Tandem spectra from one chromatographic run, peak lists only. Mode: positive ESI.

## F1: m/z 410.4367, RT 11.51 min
n	m/z	intensità
1	221.1262	128
2	270.2816	99
3	351.1827	47
4	352.3885	127
5	373.2263	115
6	410.4381	999

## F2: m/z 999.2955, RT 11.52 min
n	m/z	intensità
1	225.0446	161
2	285.0110	132
3	287.0081	138
4	299.0640	368
5	341.0185	138
6	355.0690	999
7	356.0750	576
8	357.0727	236
9	358.0802	246
10	359.0259	378
11	371.0998	447
12	373.0844	176
13	429.0887	188
14	431.0891	144

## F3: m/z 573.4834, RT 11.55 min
n	m/z	intensità
1	288.1911	95
2	454.9617	102
3	508.4702	79
4	540.5491	67
5	571.4316	51
6	571.5157	89
7	571.6476	74
8	573.4821	999

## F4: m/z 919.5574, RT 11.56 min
n	m/z	intensità
1	506.2697	166
2	563.2585	132
3	578.2927	457
4	580.2948	147
5	591.2571	197
6	592.2605	132
7	604.2718	125
8	622.2728	175
9	623.2781	171
10	901.5381	283
11	902.5446	328
12	903.5453	154
13	917.5518	190
14	919.5569	999

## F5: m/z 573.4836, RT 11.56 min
n	m/z	intensità
1	219.0950	77
2	221.1523	62
3	254.2650	31
4	333.1683	57
5	380.4125	85
6	485.3800	50
7	507.3187	46
8	531.3324	58
9	539.4550	62
10	556.4765	26
11	556.9663	47
12	571.5376	47
13	573.4869	999

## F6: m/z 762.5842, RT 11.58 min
n	m/z	intensità
1	237.0490	94
2	306.1577	93
3	335.2236	96
4	361.1386	100
5	494.3492	175
6	502.3999	122
7	507.4161	94
8	606.4650	353
9	607.4677	122
10	706.6214	131
11	719.1915	102
12	721.9147	101
13	760.5449	133
14	762.5811	999

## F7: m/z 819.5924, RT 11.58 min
n	m/z	intensità
1	280.1586	135
2	426.2385	91
3	505.4354	86
4	550.4176	88
5	551.4131	160
6	595.4072	97
7	613.4344	131
8	662.6942	92
9	706.5245	124
10	707.5275	155
11	728.5674	90
12	816.6746	103
13	817.5873	424
14	819.5944	999

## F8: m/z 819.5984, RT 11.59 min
n	m/z	intensità
1	265.2634	96
2	279.1180	75
3	382.3329	90
4	550.4124	102
5	594.4230	71
6	662.5342	104
7	706.5256	115
8	707.4703	88
9	707.5250	120
10	759.5840	77
11	816.6580	79
12	817.5740	332
13	817.6342	82
14	819.5991	999

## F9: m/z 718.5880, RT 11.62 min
n	m/z	intensità
1	189.0512	100
2	268.1592	138
3	283.0940	102
4	291.1993	94
5	295.1644	119
6	404.3130	100
7	505.7798	144
8	573.5183	125
9	579.3447	101
10	593.0640	102
11	715.5208	113
12	716.3109	107
13	716.5519	241
14	718.5914	999

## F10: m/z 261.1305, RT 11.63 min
n	m/z	intensità
1	177.1351	50
2	184.1034	237
3	194.1480	128
4	206.1701	99
5	230.0726	217
6	245.1087	196
7	261.1345	999

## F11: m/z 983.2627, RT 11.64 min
n	m/z	intensità
1	223.0619	163
2	281.0483	143
3	299.0614	310
4	300.0647	363
5	301.0557	276
6	341.0213	178
7	355.0704	999
8	356.0694	220
9	359.0330	316
10	360.0185	193
11	371.0929	241
12	415.0356	211
13	429.0935	185
14	431.0836	151

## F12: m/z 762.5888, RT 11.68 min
n	m/z	intensità
1	448.3507	54
2	492.3339	58
3	493.3239	47
4	494.3462	115
5	538.3578	40
6	606.4771	98
7	650.4554	241
8	651.4645	130
9	706.6324	179
10	707.6390	56
11	759.1396	38
12	759.6083	41
13	760.5989	55
14	762.5887	999

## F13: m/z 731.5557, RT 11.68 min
n	m/z	intensità
1	284.1884	162
2	300.2369	121
3	417.3761	130
4	433.3070	999
5	434.3113	520
6	483.3466	130
7	542.4621	128
8	603.3954	189
9	697.8342	165
10	714.5629	181
11	728.6906	130
12	729.3946	135
13	729.5411	351
14	731.5568	612

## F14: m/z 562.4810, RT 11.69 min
n	m/z	intensità
1	265.1442	94
2	271.0472	61
3	282.2781	44
4	488.4542	49
5	492.4538	61
6	511.4337	46
7	528.4011	75
8	559.4544	70
9	559.5099	114
10	560.8701	62
11	562.4846	999

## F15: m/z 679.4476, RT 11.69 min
n	m/z	intensità
1	211.1070	119
2	551.3348	281
3	607.3943	352
4	608.0118	127
5	608.3986	124
6	609.5165	145
7	643.4663	999
8	644.4601	113
9	644.4961	151
10	645.4785	146
11	663.4599	139
12	676.5868	128
13	677.4238	135
14	677.5240	145

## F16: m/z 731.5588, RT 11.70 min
n	m/z	intensità
1	319.2139	105
2	433.3115	999
3	434.3067	301
4	435.3139	145
5	445.3244	105
6	563.3867	110
7	686.4457	114
8	687.4669	114
9	697.5955	112
10	701.5653	153
11	702.5366	123
12	728.4921	124
13	729.5401	351
14	731.5579	534

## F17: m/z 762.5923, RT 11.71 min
n	m/z	intensità
1	295.1591	56
2	300.1888	47
3	336.2179	78
4	349.1910	45
5	392.2806	81
6	520.3240	67
7	604.4519	43
8	606.4735	154
9	650.4702	272
10	651.4698	238
11	706.6301	114
12	759.5772	84
13	760.6088	76
14	762.5862	999

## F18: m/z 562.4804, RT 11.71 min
n	m/z	intensità
1	195.1757	43
2	310.3135	65
3	341.2811	59
4	438.4128	30
5	500.4413	40
6	543.4580	35
7	559.3930	53
8	559.5353	96
9	560.3929	68
10	560.4295	48
11	560.4847	25
12	560.5432	57
13	560.6767	31
14	562.4843	999

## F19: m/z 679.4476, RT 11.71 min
n	m/z	intensità
1	211.1060	87
2	233.0803	420
3	359.0420	110
4	396.9213	124
5	551.3269	264
6	552.3322	114
7	607.3975	193
8	621.4894	100
9	623.5746	71
10	643.4706	999
11	644.4722	430
12	653.4207	78
13	677.4052	91
14	677.5352	112

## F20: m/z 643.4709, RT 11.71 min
n	m/z	intensità
1	205.1936	101
2	233.0806	810
3	233.2206	119
4	274.1351	169
5	285.0135	86
6	298.2794	97
7	299.0509	105
8	364.3627	186
9	538.4718	97
10	575.5503	134
11	583.5486	73
12	587.5425	109
13	641.3689	91
14	643.4722	999

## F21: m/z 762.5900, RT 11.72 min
n	m/z	intensità
1	334.2018	73
2	337.2246	55
3	392.2895	63
4	464.2661	62
5	494.3394	69
6	495.3530	56
7	604.4628	58
8	606.4684	133
9	650.4642	302
10	651.4592	79
11	652.4779	63
12	759.5968	59
13	760.5844	68
14	762.5897	999

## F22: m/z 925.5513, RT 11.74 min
n	m/z	intensità
1	223.0624	206
2	355.0721	365
3	361.0173	180
4	527.2078	136
5	538.2271	150
6	605.2451	142
7	647.2167	152
8	678.3009	149
9	679.2999	193
10	806.5165	136
11	908.5170	141
12	922.0117	713
13	923.0090	145
14	925.5457	999

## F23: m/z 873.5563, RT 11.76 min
n	m/z	intensità
1	322.2117	162
2	445.3925	114
3	490.3810	171
4	553.2943	182
5	599.4932	120
6	671.4841	140
7	679.9405	160
8	695.4854	118
9	793.5696	162
10	803.0507	109
11	813.5555	105
12	870.6437	107
13	871.7015	159
14	873.5464	999

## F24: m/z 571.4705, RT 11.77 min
n	m/z	intensità
1	173.1363	70
2	235.0909	94
3	359.2527	88
4	410.1781	71
5	449.2841	78
6	511.5102	44
7	513.4214	103
8	515.4691	59
9	555.5280	64
10	567.5814	63
11	569.1286	49
12	569.4589	56
13	569.5991	45
14	571.4668	999

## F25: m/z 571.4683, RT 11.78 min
n	m/z	intensità
1	261.1081	86
2	265.2555	94
3	471.4481	73
4	480.4124	62
5	568.4650	38
6	569.3885	121
7	569.4403	121
8	571.4673	999

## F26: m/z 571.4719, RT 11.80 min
n	m/z	intensità
1	178.0828	145
2	235.0924	92
3	293.2189	92
4	306.2120	125
5	365.2205	70
6	537.1085	56
7	537.4775	80
8	542.4955	106
9	553.4376	64
10	556.5117	117
11	569.3986	76
12	569.4664	318
13	571.4698	999

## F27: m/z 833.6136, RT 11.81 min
n	m/z	intensità
1	239.0936	103
2	273.1803	144
3	285.0979	91
4	303.1094	103
5	356.0621	99
6	359.0304	82
7	375.0655	122
8	419.0119	99
9	537.3864	94
10	773.5905	126
11	777.5289	81
12	782.6112	117
13	831.5951	246
14	833.6083	999

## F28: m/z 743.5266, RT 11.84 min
n	m/z	intensità
1	201.1669	126
2	242.1417	92
3	381.2660	123
4	467.3155	107
5	506.2650	85
6	515.3554	90
7	627.5385	92
8	628.5198	92
9	676.5897	186
10	677.5847	113
11	683.5616	86
12	739.5392	86
13	741.5649	131
14	743.5217	999

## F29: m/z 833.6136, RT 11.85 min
n	m/z	intensità
1	241.0885	104
2	285.0963	241
3	296.1523	107
4	299.0618	508
5	356.0537	109
6	655.4592	135
7	661.4628	175
8	707.6030	121
9	753.5257	110
10	771.0468	110
11	777.4891	124
12	829.6371	104
13	831.6036	654
14	833.6110	999

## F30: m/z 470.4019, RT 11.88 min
n	m/z	intensità
1	204.0969	70
2	309.1104	68
3	368.3451	43
4	396.3842	66
5	456.3745	65
6	467.2241	43
7	467.4616	77
8	470.4007	999

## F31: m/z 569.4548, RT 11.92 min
n	m/z	intensità
1	183.0985	34
2	237.0806	61
3	299.2543	54
4	300.3100	66
5	447.4387	75
6	485.1481	41
7	489.4252	60
8	515.4431	31
9	524.0062	43
10	533.3045	55
11	552.4951	71
12	553.5090	61
13	567.4544	32
14	569.4548	999

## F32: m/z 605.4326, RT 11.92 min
n	m/z	intensità
1	239.1650	160
2	366.3764	118
3	402.3613	113
4	529.3136	113
5	539.4457	116
6	547.4688	110
7	547.5062	142
8	569.4550	999
9	570.4474	128
10	571.4944	113
11	599.8074	142
12	603.4097	128
13	603.4849	196
14	605.4252	122

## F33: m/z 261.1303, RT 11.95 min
n	m/z	intensità
1	214.0829	117
2	261.1319	999

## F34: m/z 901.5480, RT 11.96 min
n	m/z	intensità
1	531.2395	43
2	575.2657	81
3	591.2624	392
4	592.2681	105
5	593.2719	45
6	661.3018	179
7	662.3041	106
8	851.5143	44
9	852.5237	46
10	883.5376	360
11	884.5424	190
12	885.5322	70
13	886.5648	43
14	901.5484	999

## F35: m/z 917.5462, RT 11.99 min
n	m/z	intensità
1	503.2414	298
2	504.2444	154
3	533.2582	239
4	537.2491	200
5	593.2795	478
6	594.2823	127
7	639.2508	204
8	640.2581	156
9	875.5605	147
10	899.5287	251
11	900.5355	127
12	902.5396	134
13	913.5493	137
14	917.5482	999

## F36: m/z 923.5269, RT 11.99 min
n	m/z	intensità
1	353.1803	76
2	374.2019	88
3	503.2440	329
4	504.2501	229
5	609.2820	87
6	677.2946	116
7	683.2786	181
8	901.5442	183
9	902.5424	79
10	919.5591	232
11	920.5565	353
12	921.5750	130
13	922.0129	630
14	923.5332	999

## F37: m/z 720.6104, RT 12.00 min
n	m/z	intensità
1	375.2842	45
2	473.2731	51
3	576.5438	43
4	595.4007	65
5	606.0165	55
6	612.4599	43
7	616.9315	51
8	685.5366	40
9	717.4453	52
10	717.4972	50
11	717.6179	43
12	718.5598	119
13	718.6611	41
14	720.6128	999

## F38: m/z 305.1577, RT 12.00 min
n	m/z	intensità
1	221.1227	33
2	256.9111	59
3	256.9473	18
4	287.1336	49
5	303.1509	134
6	303.1838	61
7	305.1571	999

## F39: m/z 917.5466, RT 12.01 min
n	m/z	intensità
1	503.2461	311
2	504.2398	99
3	533.2520	89
4	552.2399	141
5	579.2237	64
6	593.2711	302
7	639.2477	503
8	640.2531	92
9	875.5594	75
10	885.5442	78
11	899.5377	140
12	900.5412	122
13	901.5289	126
14	917.5486	999

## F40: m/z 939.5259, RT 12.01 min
n	m/z	intensità
1	477.2692	225
2	529.2233	260
3	535.2450	430
4	536.2456	302
5	585.2117	201
6	661.2194	337
7	813.5366	999
8	814.1691	169
9	814.5392	843
10	815.5487	346
11	835.5042	260
12	837.5255	199
13	851.5187	189
14	935.5728	201

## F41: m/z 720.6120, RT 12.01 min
n	m/z	intensità
1	192.1322	107
2	285.9913	89
3	288.1520	100
4	293.2539	73
5	320.1188	86
6	426.2563	74
7	615.4960	74
8	675.5567	96
9	717.4415	95
10	717.5720	146
11	718.5728	114
12	718.6373	87
13	718.7275	126
14	720.6104	999

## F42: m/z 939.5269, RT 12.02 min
n	m/z	intensità
1	217.1240	174
2	530.2257	172
3	535.2358	273
4	536.2325	386
5	557.2095	185
6	586.2236	201
7	617.2308	286
8	630.2059	185
9	661.2263	213
10	813.5342	999
11	814.5430	656
12	815.5538	258
13	835.5202	329
14	836.5157	480

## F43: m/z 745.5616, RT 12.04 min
n	m/z	intensità
1	192.1078	31
2	239.0618	67
3	461.2128	37
4	521.3052	40
5	551.4938	34
6	599.3726	32
7	633.4399	222
8	634.4259	41
9	675.4603	33
10	675.5663	31
11	696.3197	38
12	743.5321	55
13	743.6099	51
14	745.5580	999

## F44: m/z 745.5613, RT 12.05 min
n	m/z	intensità
1	239.0587	74
2	349.2035	24
3	454.7990	23
4	521.3115	76
5	569.4586	22
6	602.5914	24
7	633.4321	136
8	634.4291	26
9	636.4485	29
10	741.5391	25
11	743.5167	47
12	743.5770	46
13	743.6424	45
14	745.5591	999

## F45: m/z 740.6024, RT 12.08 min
n	m/z	intensità
1	196.0687	116
2	221.0434	199
3	239.0558	999
4	257.0646	160
5	259.0767	85
6	309.1722	89
7	433.2950	95
8	548.6790	96
9	568.3063	87
10	575.4891	97
11	599.5040	269
12	600.5081	122
13	623.5226	112
14	738.6216	171

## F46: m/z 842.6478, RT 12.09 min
n	m/z	intensità
1	297.1142	29
2	298.0972	25
3	526.3666	26
4	579.2735	33
5	613.4808	57
6	613.5406	26
7	614.4910	36
8	617.5256	33
9	730.5206	70
10	815.0401	32
11	839.4949	172
12	840.5049	109
13	840.6295	204
14	842.6456	999

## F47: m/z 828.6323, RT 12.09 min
n	m/z	intensità
1	184.0742	116
2	253.2440	79
3	267.1550	59
4	278.2131	63
5	291.0604	58
6	365.2295	60
7	382.9804	58
8	391.2856	313
9	480.3272	62
10	481.4522	59
11	575.4283	91
12	826.4604	81
13	826.6292	62
14	828.6311	999

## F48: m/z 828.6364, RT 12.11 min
n	m/z	intensità
1	193.1203	72
2	207.1350	94
3	251.1532	80
4	359.2229	94
5	391.2822	426
6	468.1928	70
7	481.3438	79
8	497.3550	79
9	587.4995	63
10	689.4803	65
11	719.4722	66
12	728.5855	63
13	826.6346	85
14	828.6295	999

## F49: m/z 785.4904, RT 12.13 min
n	m/z	intensità
1	184.0793	335
2	195.0022	999
3	208.0008	278
4	574.4800	213
5	575.5118	271
6	576.5108	194
7	595.4667	290
8	597.4744	327
9	611.4666	492
10	612.4678	191
11	613.4728	607
12	614.4843	267
13	615.4984	268
14	785.4875	260

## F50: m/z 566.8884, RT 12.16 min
n	m/z	intensità
1	184.8850	100
2	224.9818	88
3	226.9525	999
4	228.9539	73
5	232.1651	83
6	235.0910	84
7	253.1166	100
8	294.8675	82
9	360.0977	151
10	362.9240	102
11	447.8173	108
12	458.0141	73
13	543.9138	84
14	565.1223	93

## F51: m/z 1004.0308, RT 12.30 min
n	m/z	intensità
1	205.0264	152
2	217.8817	169
3	337.2031	150
4	457.8356	146
5	501.1842	152
6	504.8788	245
7	729.5633	172
8	736.3675	260
9	826.6083	169
10	841.6794	148
11	849.6166	189
12	943.9891	999
13	949.9916	158
14	1000.9751	146

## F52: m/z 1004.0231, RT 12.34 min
n	m/z	intensità
1	220.8676	200
2	244.8795	155
3	248.9036	158
4	423.2543	137
5	513.8446	226
6	753.5434	198
7	793.0620	140
8	820.1114	228
9	821.4061	171
10	824.3866	166
11	852.5316	130
12	873.1384	176
13	943.9964	999
14	944.9848	200

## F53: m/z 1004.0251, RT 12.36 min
n	m/z	intensità
1	274.9457	147
2	440.0131	188
3	622.1714	169
4	676.6757	155
5	714.6758	200
6	777.5978	188
7	786.0915	400
8	840.6055	192
9	918.0522	184
10	922.0149	216
11	939.1613	283
12	943.9743	999
13	944.9901	190
14	946.0139	157

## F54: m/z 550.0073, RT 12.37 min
n	m/z	intensità
1	223.0075	639
2	274.9530	639
3	353.7279	603
4	384.4697	916
5	386.7293	597
6	399.7443	627
7	406.1019	698
8	432.4552	591
9	434.0237	633
10	434.1121	780
11	436.2784	627
12	467.6867	999
13	498.4936	650
14	545.9548	816

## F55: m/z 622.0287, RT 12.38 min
n	m/z	intensità
1	214.9269	145
2	277.0121	151
3	338.8119	137
4	353.1306	146
5	398.7668	130
6	431.7573	128
7	445.2472	175
8	477.9898	125
9	481.3100	148
10	492.1500	130
11	522.2533	177
12	540.0030	189
13	613.1249	169
14	622.0256	999

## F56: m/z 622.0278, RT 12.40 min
n	m/z	intensità
1	274.8311	134
2	391.9186	132
3	399.4843	95
4	401.9616	100
5	416.7464	96
6	442.3341	114
7	447.4887	144
8	523.1890	105
9	540.0073	302
10	553.6880	114
11	585.1279	103
12	594.7894	107
13	611.6334	90
14	622.0303	999

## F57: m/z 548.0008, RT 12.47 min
n	m/z	intensità
1	222.9622	760
2	288.9918	760
3	350.8988	822
4	352.2792	796
5	355.0684	999
6	369.4316	742
7	389.8794	902
8	393.3422	769
9	401.3916	742
10	403.3044	919
11	409.3077	787
12	458.8109	902
13	476.9100	787
14	497.2946	778

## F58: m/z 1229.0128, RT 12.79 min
n	m/z	intensità
1	202.0659	153
2	249.1167	157
3	717.7686	163
4	767.8235	149
5	789.7394	134
6	799.8247	151
7	804.6142	195
8	943.9851	165
9	986.9113	146
10	1062.9817	183
11	1096.9965	372
12	1112.8430	136
13	1177.7804	146
14	1229.0081	999

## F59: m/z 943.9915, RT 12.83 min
n	m/z	intensità
1	335.9648	65
2	470.7784	62
3	500.9012	70
4	520.8891	56
5	571.7898	57
6	601.2996	85
7	610.2953	54
8	618.6573	92
9	678.9044	58
10	695.9609	51
11	740.7591	72
12	787.7208	81
13	790.9619	75
14	943.9861	999

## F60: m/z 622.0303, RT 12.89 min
n	m/z	intensità
1	262.0099	85
2	301.9026	121
3	309.9665	92
4	349.9544	107
5	380.9458	102
6	415.9592	93
7	427.4058	123
8	428.9655	139
9	437.4568	95
10	444.1227	187
11	475.3646	77
12	540.0179	329
13	557.9993	88
14	622.0358	999

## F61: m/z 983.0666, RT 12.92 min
n	m/z	intensità
1	363.1539	84
2	561.9741	84
3	596.7321	81
4	705.8997	82
5	748.9048	117
6	765.4346	81
7	768.7382	68
8	800.4099	76
9	811.3230	76
10	814.7176	92
11	922.0140	999
12	922.2721	68
13	923.0037	148
14	923.0538	86

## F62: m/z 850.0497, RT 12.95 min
n	m/z	intensità
1	185.0370	118
2	348.9636	91
3	441.0609	67
4	528.9661	100
5	564.6860	65
6	579.1708	100
7	586.8315	105
8	666.8475	131
9	765.5961	76
10	808.0004	999
11	808.0870	129
12	808.6882	62
13	809.0030	232
14	837.5568	91

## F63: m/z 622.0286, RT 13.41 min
n	m/z	intensità
1	245.9373	67
2	281.8900	88
3	292.8674	61
4	323.0135	57
5	334.8997	73
6	374.0236	53
7	379.9781	81
8	391.9879	89
9	407.8065	67
10	477.9924	107
11	499.2528	62
12	540.0156	81
13	544.2012	86
14	622.0219	999

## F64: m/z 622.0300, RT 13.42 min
n	m/z	intensità
1	295.0247	101
2	337.8992	115
3	339.2530	59
4	357.2329	58
5	398.8653	88
6	401.9447	66
7	413.9784	57
8	434.3265	76
9	441.9559	58
10	455.9813	134
11	480.8858	57
12	481.7180	57
13	540.0107	149
14	622.0277	999

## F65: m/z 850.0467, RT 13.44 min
n	m/z	intensità
1	453.8729	64
2	480.9497	71
3	506.7534	71
4	528.9874	69
5	560.9398	66
6	582.7854	78
7	661.0771	89
8	675.9861	78
9	736.6974	80
10	808.0005	999
11	808.0735	167
12	808.1208	153
13	809.0117	135
14	809.9916	92

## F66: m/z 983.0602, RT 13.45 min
n	m/z	intensità
1	314.0282	103
2	342.0918	97
3	610.2841	88
4	612.6844	137
5	695.7781	193
6	708.5745	93
7	762.0332	88
8	772.5981	149
9	772.8242	161
10	797.3907	145
11	801.1959	112
12	922.0160	999
13	923.0077	488
14	924.0034	116

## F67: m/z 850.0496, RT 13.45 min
n	m/z	intensità
1	339.0683	117
2	355.0949	137
3	507.4120	90
4	559.8659	88
5	568.5342	129
6	628.8318	114
7	633.0189	92
8	661.0377	132
9	671.5511	97
10	685.7851	88
11	694.8365	81
12	695.2113	159
13	808.0031	999
14	808.9951	283

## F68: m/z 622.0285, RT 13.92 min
n	m/z	intensità
1	367.0347	77
2	413.9707	83
3	422.9500	116
4	442.8722	108
5	451.8013	95
6	472.3933	85
7	475.9951	111
8	478.9859	84
9	540.0162	163
10	543.1332	65
11	544.1728	75
12	559.0076	91
13	562.8228	75
14	622.0306	999

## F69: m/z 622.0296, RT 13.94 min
n	m/z	intensità
1	241.9377	98
2	246.9819	122
3	335.1849	125
4	344.8609	157
5	377.9908	137
6	399.0035	106
7	412.9020	110
8	420.0031	90
9	478.9959	169
10	499.8974	101
11	514.7896	90
12	540.0051	100
13	541.0089	121
14	622.0323	999

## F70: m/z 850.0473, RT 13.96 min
n	m/z	intensità
1	360.8681	113
2	466.8938	84
3	470.8763	103
4	475.2436	98
5	516.1426	99
6	528.6846	92
7	637.2010	82
8	637.6141	112
9	658.9239	110
10	675.9869	103
11	676.3099	123
12	687.8481	94
13	808.0040	999
14	809.0062	295

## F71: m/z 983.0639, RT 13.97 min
n	m/z	intensità
1	415.0512	180
2	565.8654	89
3	658.8212	126
4	692.6964	128
5	705.4153	122
6	742.6452	92
7	761.8381	100
8	784.0439	118
9	788.8386	101
10	792.7600	111
11	794.8509	97
12	922.0004	999
13	923.0226	295
14	924.0205	193

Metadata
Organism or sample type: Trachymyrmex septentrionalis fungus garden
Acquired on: maXis
Method: C18 reversed phase, ESI, maXis Q-TOF
Extract: dichloromethane/methanol
Material: fungus garden
Study: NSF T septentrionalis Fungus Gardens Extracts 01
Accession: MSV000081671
